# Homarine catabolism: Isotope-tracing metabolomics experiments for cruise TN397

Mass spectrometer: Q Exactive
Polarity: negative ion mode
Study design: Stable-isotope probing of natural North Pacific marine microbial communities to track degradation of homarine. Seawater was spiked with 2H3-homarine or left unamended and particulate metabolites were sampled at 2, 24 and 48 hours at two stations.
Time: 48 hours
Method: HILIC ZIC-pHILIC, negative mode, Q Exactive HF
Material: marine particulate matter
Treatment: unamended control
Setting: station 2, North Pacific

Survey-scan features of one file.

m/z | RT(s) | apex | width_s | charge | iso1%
157.0513 | 874 | 4.2e5 | 3 | - | -
118.9410 | 874 | 4.0e5 | 4 | - | -
159.0669 | 874 | 4.0e5 | 3 | - | -
69.0083 | 874 | 3.4e5 | 5 | - | -
93.0084 | 874 | 3.2e5 | 27 | - | -
121.0398 | 874 | 3.1e5 | 3 | - | -
98.0237 | 874 | 3.0e5 | 88 | - | -
99.0189 | 874 | 2.9e5 | 108 | - | -
67.0290 | 874 | 2.5e5 | 4 | - | -
158.0076 | 876 | 3.9e5 | 42 | - | -
61.1154 | 877 | 5.0e5 | 29 | - | -
84.0081 | 879 | 5.4e5 | 16 | - | -
110.0349 | 879 | 4.5e5 | 8 | - | -
294.8908 | 879 | 4.4e5 | 6 | - | -
407.8894 | 879 | 4.3e5 | 9 | - | -
96.7110 | 879 | 3.4e5 | 7 | - | -
100.9592 | 880 | 4.9e5 | 9 | - | -
124.9541 | 880 | 4.8e5 | 14 | - | -
226.0543 | 881 | 4.9e5 | 17 | - | -
198.9186 | 881 | 3.7e5 | 8 | - | -
87.0441 | 883 | 4.5e5 | 243 | - | -
198.9272 | 883 | 3.1e5 | 5 | - | -
217.8975 | 884 | 3.3e5 | 22 | - | -
390.8629 | 884 | 5.2e5 | 12 | - | -
91.0210 | 884 | 5.0e5 | 117 | - | -
75.0076 | 884 | 4.4e5 | 117 | - | -
218.8938 | 885 | 3.6e5 | 18 | - | -
138.9368 | 887 | 3.8e5 | 33 | - | -
137.9399 | 888 | 3.9e5 | 26 | - | -
61.9983 | 890 | 2.6e5 | 8 | - | -
100.9592 | 891 | 3.8e5 | 9 | - | -
232.8745 | 893 | 3.4e5 | 16 | - | -
97.9650 | 893 | 1.8e5 | 9 | - | -
191.0193 | 894 | 4.1e5 | 12 | - | -
249.9769 | 895 | 3.8e5 | 25 | - | -
133.0509 | 896 | 5.1e5 | 6 | - | -
65.9974 | 897 | 4.2e5 | 9 | - | -
69.0083 | 897 | 3.3e5 | 83 | - | -
61.0360 | 897 | 1.7e5 | 9 | - | -
111.0190 | 898 | 3.4e5 | 79 | - | -
134.0715 | 898 | 2.4e5 | 7 | - | -
94.0288 | 898 | 2.3e5 | 68 | - | -
202.0731 | 898 | 1.8e5 | 6 | - | -
107.0241 | 899 | 5.2e5 | 39 | - | -
147.0669 | 899 | 4.2e5 | 66 | - | -
117.0185 | 899 | 2.2e5 | 5 | - | -
166.0615 | 899 | 1.5e5 | 10 | - | -
95.0241 | 900 | 5.4e5 | 21 | - | -
124.0507 | 900 | 5.1e5 | 37 | - | -
97.0397 | 900 | 4.6e5 | 57 | - | -
76.0029 | 900 | 3.9e5 | 13 | - | -
98.0237 | 900 | 3.5e5 | 120 | - | -
67.0290 | 900 | 2.7e5 | 79 | - | -
161.0463 | 900 | 2.2e5 | 5 | - | -
108.0557 | 900 | 2.2e5 | 62 | - | -
89.0233 | 900 | 2.1e5 | 14 | - | -
113.0346 | 900 | 1.9e5 | 87 | - | -
79.0290 | 900 | 1.1e5 | 15 | - | -
99.0189 | 901 | 3.7e5 | 120 | - | -
96.9419 | 901 | 3.3e5 | 8 | - | -
101.0234 | 901 | 2.2e5 | 230 | - | -
152.0458 | 901 | 1.9e5 | 6 | - | -
107.0370 | 901 | 1.4e5 | 18 | - | -
164.0823 | 901 | 1.3e5 | 7 | - | -
165.0776 | 901 | 1.1e5 | 36 | - | -
100.0030 | 901 | 1.0e5 | 22 | - | -
118.9411 | 903 | 3.7e5 | 21 | - | -
76.9689 | 903 | 1.8e5 | 50 | - | -
85.0284 | 903 | 1.4e5 | 8 | - | -
154.9649 | 904 | 2.7e5 | 9 | - | -
143.0355 | 904 | 8.6e4 | 7 | - | -
61.0023 | 905 | 2.1e5 | 11 | - | -
61.9982 | 905 | 1.3e5 | 107 | - | -
255.2333 | 905 | 1.3e5 | 20 | - | -
129.0297 | 906 | 9.5e4 | 15 | - | -
173.0464 | 907 | 1.8e5 | 33 | - | -
103.9979 | 907 | 1.1e5 | 6 | - | -
188.0938 | 907 | 5.6e4 | 21 | - | -
172.0510 | 908 | 5.0e4 | 5 | - | -
115.0027 | 908 | 4.7e4 | 15 | - | -
72.9920 | 909 | 1.3e5 | 18 | - | -
93.0448 | 909 | 6.6e4 | 7 | - | -
138.0301 | 910 | 1.5e5 | 32 | - | -
184.9757 | 910 | 1.5e5 | 7 | - | -
149.0542 | 910 | 8.5e4 | 15 | - | -
97.0033 | 910 | 6.8e4 | 25 | - | -
128.9671 | 911 | 1.9e5 | 15 | - | -
112.0142 | 911 | 7.1e4 | 82 | - | -
135.0385 | 911 | 4.5e4 | 28 | - | -
176.0574 | 912 | 5.4e4 | 15 | - | -
116.9275 | 913 | 1.3e5 | 12 | - | -
205.1596 | 913 | 4.5e4 | 14 | - | -
93.0195 | 914 | 5.7e4 | 10 | - | -
117.0199 | 915 | 1.1e5 | 14 | - | -
112.0506 | 915 | 5.4e4 | 37 | - | -
151.0393 | 915 | 4.9e4 | 37 | - | -
167.0570 | 915 | 4.7e4 | 8 | - | -
148.9611 | 916 | 1.2e5 | 19 | - | -
176.9322 | 916 | 5.5e4 | 37 | - | -
88.0030 | 917 | 2.0e5 | 70 | - | -
80.9157 | 918 | 1.3e5 | 92 | - | -
119.0352 | 918 | 4.8e4 | 14 | - | -
61.0272 | 919 | 9.6e4 | 24 | - | -
122.0350 | 920 | 5.6e5 | 9 | - | -
61.0010 | 920 | 4.1e5 | 8 | - | -
138.0665 | 920 | 3.0e5 | 79 | - | -
189.0778 | 920 | 2.2e5 | 76 | - | -
135.0555 | 920 | 1.7e5 | 61 | - | -
96.0444 | 920 | 7.0e4 | 30 | - | -
232.0843 | 920 | 4.9e4 | 11 | - | -
139.0617 | 920 | 4.6e4 | 6 | - | -
158.0546 | 921 | 4.9e4 | 9 | - | -
133.0134 | 921 | 4.8e4 | 15 | - | -
149.0825 | 923 | 5.2e4 | 27 | - | -
155.0455 | 923 | 4.5e4 | 16 | - | -
172.0704 | 924 | 4.6e4 | 27 | - | -
217.0729 | 924 | 4.4e4 | 13 | - | -
107.0370 | 925 | 1.0e5 | 6 | - | -
229.0845 | 925 | 4.7e4 | 14 | - | -
127.0504 | 926 | 1.3e5 | 13 | - | -
108.0445 | 926 | 6.1e4 | 20 | - | -
112.0030 | 926 | 5.4e4 | 16 | - | -
168.0772 | 926 | 4.4e4 | 16 | - | -
132.0388 | 927 | 5.2e4 | 29 | - | -
226.0735 | 927 | 5.1e4 | 13 | - | -
68.0243 | 928 | 5.2e4 | 10 | - | -
137.0712 | 929 | 5.3e4 | 18 | - | -
122.0714 | 930 | 7.3e4 | 47 | - | -
100.9982 | 932 | 4.8e4 | 19 | - | -
215.0099 | 932 | 4.5e4 | 10 | - | -
173.0087 | 933 | 4.9e4 | 8 | - | -
96.0318 | 933 | 4.6e4 | 24 | - | -
252.9214 | 934 | 7.3e4 | 15 | - | -
84.0444 | 934 | 6.7e4 | 46 | - | -
122.0544 | 935 | 4.9e4 | 8 | - | -
61.0048 | 936 | 5.7e4 | 18 | - | -
103.0391 | 936 | 4.9e4 | 13 | - | -
168.0772 | 936 | 4.5e4 | 17 | - | -
83.0321 | 938 | 5.6e4 | 16 | - | -
162.0303 | 938 | 5.2e4 | 55 | - | -
167.0569 | 938 | 4.8e4 | 9 | - | -
61.0175 | 939 | 3.5e5 | 28 | - | -
198.0783 | 939 | 1.8e5 | 46 | - | -
194.9304 | 939 | 1.1e5 | 34 | - | -
142.0403 | 939 | 8.9e4 | 16 | - | -
193.0728 | 939 | 8.7e4 | 45 | - | -
148.0621 | 940 | 7.6e4 | 16 | - | -
213.0890 | 940 | 7.0e4 | 21 | - | -
255.1002 | 940 | 4.6e4 | 12 | - | -
192.0777 | 940 | 4.4e4 | 7 | - | -
85.0032 | 942 | 7.6e4 | 56 | - | -
94.9632 | 942 | 5.7e4 | 19 | - | -
185.0463 | 942 | 5.2e4 | 26 | - | -
175.0244 | 943 | 1.4e5 | 10 | - | -
205.1596 | 943 | 5.5e4 | 29 | - | -
107.0241 | 944 | 5.3e5 | 14 | - | -
73.0158 | 944 | 3.7e5 | 60 | - | -
84.0192 | 944 | 2.4e5 | 42 | - | -
96.0081 | 944 | 1.8e5 | 32 | - | -
94.0036 | 944 | 1.6e5 | 7 | - | -
117.0198 | 944 | 1.3e5 | 11 | - | -
108.0387 | 944 | 1.2e5 | 72 | - | -
119.0354 | 944 | 7.8e4 | 62 | - | -
115.0139 | 944 | 7.5e4 | 34 | - | -
153.0298 | 944 | 5.5e4 | 16 | - | -
137.0712 | 944 | 5.2e4 | 18 | - | -
108.0323 | 944 | 5.2e4 | 29 | - | -
218.1049 | 944 | 5.1e4 | 7 | - | -
156.0407 | 944 | 4.6e4 | 9 | - | -
220.0839 | 944 | 4.5e4 | 10 | - | -
80.0243 | 944 | 6.5e4 | 64 | - | -
82.9599 | 944 | 5.0e4 | 42 | - | -
61.0017 | 945 | 3.9e5 | 4 | - | -
155.0456 | 946 | 5.2e4 | 20 | - | -
126.0664 | 946 | 4.4e4 | 7 | - | -
164.0652 | 948 | 5.8e4 | 58 | - | -
207.0885 | 948 | 4.8e4 | 22 | - | -
102.9877 | 948 | 4.6e4 | 40 | - | -
135.0384 | 949 | 4.8e4 | 33 | - | -
115.0503 | 950 | 7.1e4 | 15 | - | -
143.0705 | 950 | 4.9e4 | 7 | - | -
226.0735 | 951 | 5.0e4 | 21 | - | -
201.0780 | 952 | 1.1e5 | 33 | - | -
154.0615 | 952 | 9.6e4 | 20 | - | -
214.0808 | 952 | 7.4e4 | 16 | - | -
90.0087 | 953 | 5.0e5 | 5 | - | -
116.0244 | 953 | 2.5e5 | 79 | - | -
107.0370 | 953 | 1.2e5 | 46 | - | -
133.0592 | 953 | 1.2e5 | 60 | - | -
151.0506 | 953 | 9.9e4 | 32 | - | -
183.0672 | 953 | 9.3e4 | 23 | - | -
159.8933 | 953 | 7.6e4 | 13 | - | -
158.0353 | 953 | 6.8e4 | 36 | - | -
151.0699 | 953 | 6.4e4 | 22 | - | -
199.0736 | 953 | 6.1e4 | 59 | - | -
115.0059 | 953 | 5.4e4 | 35 | - | -
132.0387 | 953 | 5.1e4 | 23 | - | -
172.0511 | 953 | 5.0e4 | 13 | - | -
162.8928 | 954 | 1.1e5 | 10 | - | -
176.0460 | 954 | 7.3e4 | 17 | - | -
158.8925 | 954 | 7.1e4 | 8 | - | -
187.0734 | 954 | 5.1e4 | 8 | - | -
114.0551 | 954 | 4.6e4 | 15 | - | -
240.8710 | 955 | 2.6e5 | 11 | - | -
234.8723 | 955 | 1.6e5 | 12 | - | -
239.8714 | 955 | 8.8e4 | 11 | - | -
97.0033 | 955 | 6.0e4 | 23 | - | -
122.0544 | 955 | 4.9e4 | 36 | - | -
107.0492 | 955 | 4.8e4 | 24 | - | -
144.0559 | 956 | 2.6e5 | 32 | - | -
146.0716 | 956 | 2.3e5 | 63 | - | -
238.8702 | 956 | 1.6e5 | 11 | - | -
161.0826 | 956 | 1.5e5 | 10 | - | -
242.8731 | 956 | 1.1e5 | 10 | - | -
115.0292 | 956 | 1.0e5 | 45 | - | -
205.0729 | 956 | 9.5e4 | 42 | - | -
160.8921 | 956 | 9.2e4 | 9 | - | -
236.8704 | 956 | 8.8e4 | 12 | - | -
68.0243 | 956 | 7.3e4 | 16 | - | -
156.8942 | 956 | 7.1e4 | 14 | - | -
213.0891 | 956 | 6.9e4 | 9 | - | -
243.1000 | 956 | 6.7e4 | 28 | - | -
168.0409 | 956 | 6.7e4 | 32 | - | -
134.0545 | 956 | 6.1e4 | 14 | - | -
156.0407 | 956 | 6.0e4 | 9 | - | -
182.0565 | 956 | 5.6e4 | 8 | - | -
89.9798 | 956 | 5.1e4 | 19 | - | -
124.0394 | 956 | 4.7e4 | 13 | - | -
123.0667 | 956 | 4.6e4 | 18 | - | -
92.0131 | 956 | 4.5e4 | 43 | - | -
96.0557 | 957 | 2.5e5 | 106 | - | -
61.0270 | 957 | 8.4e4 | 8 | - | -
190.0618 | 957 | 6.4e4 | 6 | - | -
164.8949 | 957 | 5.3e4 | 9 | - | -
237.8713 | 958 | 1.4e5 | 15 | - | -
84.0444 | 958 | 6.8e4 | 53 | - | -
208.9497 | 958 | 4.7e4 | 6 | - | -
66.0166 | 959 | 6.5e4 | 36 | - | -
103.0390 | 959 | 4.9e4 | 29 | - | -
219.0884 | 959 | 4.5e4 | 6 | - | -
61.0026 | 960 | 1.3e5 | 4 | - | -
61.0270 | 960 | 6.3e4 | 6 | - | -
97.0397 | 961 | 5.0e5 | 24 | - | -
186.0781 | 961 | 2.9e5 | 78 | - | -
187.0621 | 961 | 2.1e5 | 45 | - | -
114.0187 | 961 | 2.0e5 | 75 | - | -
173.0827 | 961 | 1.8e5 | 13 | - | -
140.0457 | 961 | 1.6e5 | 75 | - | -
178.0617 | 961 | 1.3e5 | 6 | - | -
162.0779 | 961 | 1.2e5 | 12 | - | -
174.0780 | 961 | 1.1e5 | 53 | - | -
210.0784 | 961 | 1.1e5 | 40 | - | -
191.0571 | 961 | 1.1e5 | 7 | - | -
159.0305 | 961 | 8.1e4 | 16 | - | -
185.0463 | 961 | 6.9e4 | 11 | - | -
141.0297 | 961 | 6.5e4 | 72 | - | -
137.0711 | 961 | 6.4e4 | 8 | - | -
85.0396 | 961 | 6.3e4 | 80 | - | -
170.0467 | 961 | 5.9e4 | 11 | - | -
112.0030 | 961 | 5.5e4 | 22 | - | -
139.0617 | 961 | 4.5e4 | 12 | - | -
130.0402 | 962 | 5.7e5 | 66 | - | -
123.0554 | 962 | 5.7e5 | 96 | 1 | 7
86.0236 | 962 | 5.5e5 | 119 | - | -
133.0511 | 962 | 5.2e5 | 13 | - | -
124.0507 | 962 | 4.9e5 | 79 | - | -
157.0513 | 962 | 4.5e5 | 80 | 1 | 10
108.0193 | 962 | 4.2e5 | 9 | - | -
175.0620 | 962 | 3.7e5 | 76 | - | -
121.0398 | 962 | 3.3e5 | 76 | - | -
162.0667 | 962 | 3.3e5 | 78 | - | -
177.0777 | 962 | 2.5e5 | 78 | - | -
98.0349 | 962 | 1.6e5 | 37 | - | -
160.0622 | 962 | 1.4e5 | 72 | - | -
210.0594 | 962 | 1.2e5 | 32 | - | -
185.0828 | 962 | 1.1e5 | 35 | - | -
112.0394 | 962 | 1.1e5 | 20 | - | -
94.0400 | 962 | 9.9e4 | 45 | - | -
147.0305 | 962 | 9.7e4 | 10 | - | -
179.0570 | 962 | 9.5e4 | 51 | - | -
117.0449 | 962 | 8.3e4 | 19 | - | -
123.0303 | 962 | 7.3e4 | 25 | - | -
99.0553 | 962 | 5.2e4 | 53 | - | -
171.0670 | 963 | 4.2e5 | 13 | - | -
191.0934 | 963 | 9.4e4 | 8 | - | -
93.0447 | 963 | 9.2e4 | 13 | - | -
158.0717 | 963 | 8.8e4 | 100 | - | -
159.0670 | 964 | 4.4e5 | 14 | 1 | 11
149.0461 | 964 | 3.0e5 | 13 | - | -
89.0134 | 964 | 2.5e5 | 14 | - | -
137.0348 | 964 | 2.4e5 | 74 | - | -
172.0623 | 964 | 2.2e5 | 47 | - | -
216.0890 | 964 | 1.3e5 | 21 | - | -
196.0625 | 964 | 8.8e4 | 6 | - | -
132.0195 | 964 | 8.7e4 | 20 | - | -
155.0356 | 964 | 7.9e4 | 27 | - | -
149.0825 | 964 | 5.9e4 | 20 | - | -
237.0895 | 964 | 5.6e4 | 17 | - | -
144.0196 | 964 | 4.8e4 | 14 | - | -
146.0352 | 965 | 1.6e5 | 74 | - | -
190.0731 | 965 | 1.5e5 | 47 | - | -
230.1049 | 965 | 8.2e4 | 19 | - | -
147.0557 | 965 | 6.7e4 | 99 | - | -
201.0891 | 965 | 4.6e4 | 7 | - | -
61.0006 | 968 | 4.9e5 | 41 | - | -
137.0460 | 968 | 1.2e5 | 24 | - | -
146.0464 | 968 | 5.5e4 | 11 | - | -
229.0844 | 968 | 5.4e4 | 23 | - | -
178.0728 | 968 | 5.1e4 | 6 | - | -
131.0606 | 968 | 5.0e4 | 11 | - | -
110.0430 | 969 | 1.8e5 | 13 | - | -
146.0545 | 969 | 9.4e4 | 30 | - | -
176.0574 | 969 | 7.5e4 | 59 | - | -
94.9921 | 969 | 4.6e4 | 6 | - | -
126.0300 | 970 | 7.2e4 | 12 | - | -
165.0408 | 970 | 6.3e4 | 38 | - | -
199.0622 | 970 | 6.2e4 | 51 | - | -
112.0506 | 970 | 5.2e4 | 20 | - | -
108.0193 | 971 | 3.7e5 | 4 | - | -
76.9902 | 971 | 3.7e5 | 73 | - | -
120.0193 | 971 | 1.9e5 | 13 | - | -
164.0459 | 971 | 1.6e5 | 76 | - | -
158.0465 | 971 | 1.5e5 | 14 | - | -
174.0668 | 971 | 1.2e5 | 19 | - | -
151.0618 | 971 | 1.0e5 | 6 | - | -
200.0575 | 971 | 9.8e4 | 12 | - | -
96.0193 | 971 | 7.1e4 | 13 | - | -
125.0711 | 971 | 6.0e4 | 29 | - | -
255.1002 | 971 | 5.9e4 | 6 | - | -
119.0479 | 971 | 5.8e4 | 63 | - | -
182.0565 | 971 | 5.6e4 | 6 | - | -
115.0058 | 971 | 5.5e4 | 17 | - | -
155.0455 | 971 | 5.5e4 | 12 | - | -
242.1049 | 971 | 5.2e4 | 8 | - | -
139.0617 | 971 | 5.2e4 | 6 | - | -
214.0807 | 972 | 1.0e5 | 14 | - | -
188.0574 | 972 | 9.8e4 | 22 | - | -
204.0888 | 972 | 9.1e4 | 53 | - | -
149.0349 | 972 | 6.6e4 | 46 | - | -
208.9497 | 972 | 4.9e4 | 7 | - | -
61.0166 | 975 | 5.1e5 | 8 | - | -
61.0175 | 975 | 3.6e5 | 5 | - | -
115.0292 | 975 | 9.4e4 | 41 | - | -
180.0775 | 975 | 8.3e4 | 6 | - | -
61.0041 | 975 | 8.0e4 | 24 | - | -
188.0937 | 975 | 7.5e4 | 39 | - | -
102.0550 | 975 | 5.7e4 | 93 | - | -
194.9303 | 975 | 4.8e4 | 30 | - | -
166.0537 | 976 | 1.5e5 | 194 | - | -
110.0238 | 976 | 1.0e5 | 33 | - | -
135.0192 | 976 | 6.8e4 | 28 | - | -
228.0698 | 976 | 6.3e4 | 19 | - | -
132.0388 | 976 | 4.5e4 | 7 | - | -
103.0292 | 976 | 4.5e4 | 5 | - | -
162.0303 | 977 | 5.2e4 | 37 | - | -
76.9869 | 979 | 5.1e5 | 15 | - | -
61.0268 | 979 | 8.7e4 | 30 | - | -
61.0368 | 982 | 7.1e4 | 9 | - | -
150.9587 | 982 | 5.5e4 | 29 | - | -
185.0464 | 982 | 4.8e4 | 10 | - | -
135.0668 | 984 | 1.1e5 | 19 | - | -
208.9498 | 984 | 4.7e4 | 8 | - | -
143.0705 | 984 | 4.6e4 | 10 | - | -
230.1049 | 986 | 5.9e4 | 9 | - | -
123.0303 | 986 | 5.9e4 | 32 | - | -
96.0193 | 986 | 4.7e4 | 23 | - | -
115.0052 | 987 | 5.0e4 | 10 | - | -
126.0188 | 991 | 4.8e4 | 24 | - | -
99.0077 | 991 | 4.8e4 | 17 | - | -
92.9589 | 992 | 8.8e4 | 19 | - | -
146.0465 | 992 | 6.0e4 | 5 | - | -
177.0412 | 992 | 4.8e4 | 9 | - | -
107.0241 | 993 | 5.3e5 | 24 | - | -
108.0557 | 993 | 2.0e5 | 17 | - | -
110.0431 | 993 | 1.8e5 | 35 | - | -
97.0033 | 993 | 7.5e4 | 6 | - | -
180.0774 | 993 | 7.5e4 | 23 | - | -
137.0541 | 993 | 7.2e4 | 31 | - | -
168.0773 | 993 | 6.2e4 | 12 | - | -
132.0387 | 993 | 4.7e4 | 16 | - | -
243.1002 | 993 | 4.5e4 | 13 | - | -
68.0243 | 994 | 4.9e4 | 5 | - | -
155.0455 | 995 | 5.3e4 | 12 | - | -
200.0939 | 997 | 9.4e4 | 33 | - | -
61.0175 | 998 | 4.4e5 | 7 | - | -
66.0166 | 998 | 5.5e4 | 6 | - | -
99.9247 | 998 | 6.4e4 | 14 | - | -
230.1049 | 998 | 5.8e4 | 10 | - | -
176.0825 | 999 | 6.4e4 | 39 | - | -
237.0893 | 999 | 4.9e4 | 4 | - | -
99.0554 | 999 | 4.6e4 | 23 | - | -
90.0087 | 1000 | 5.6e5 | 22 | - | -
89.0134 | 1000 | 2.5e5 | 13 | - | -
118.0037 | 1000 | 5.7e4 | 13 | - | -
61.0070 | 1000 | 5.3e4 | 8 | - | -
141.0298 | 1000 | 4.8e4 | 21 | - | -
61.0360 | 1002 | 8.2e4 | 46 | - | -
115.0058 | 1002 | 5.3e4 | 23 | - | -
132.9834 | 1003 | 5.6e5 | 114 | - | -
93.0335 | 1003 | 4.4e5 | 64 | - | -
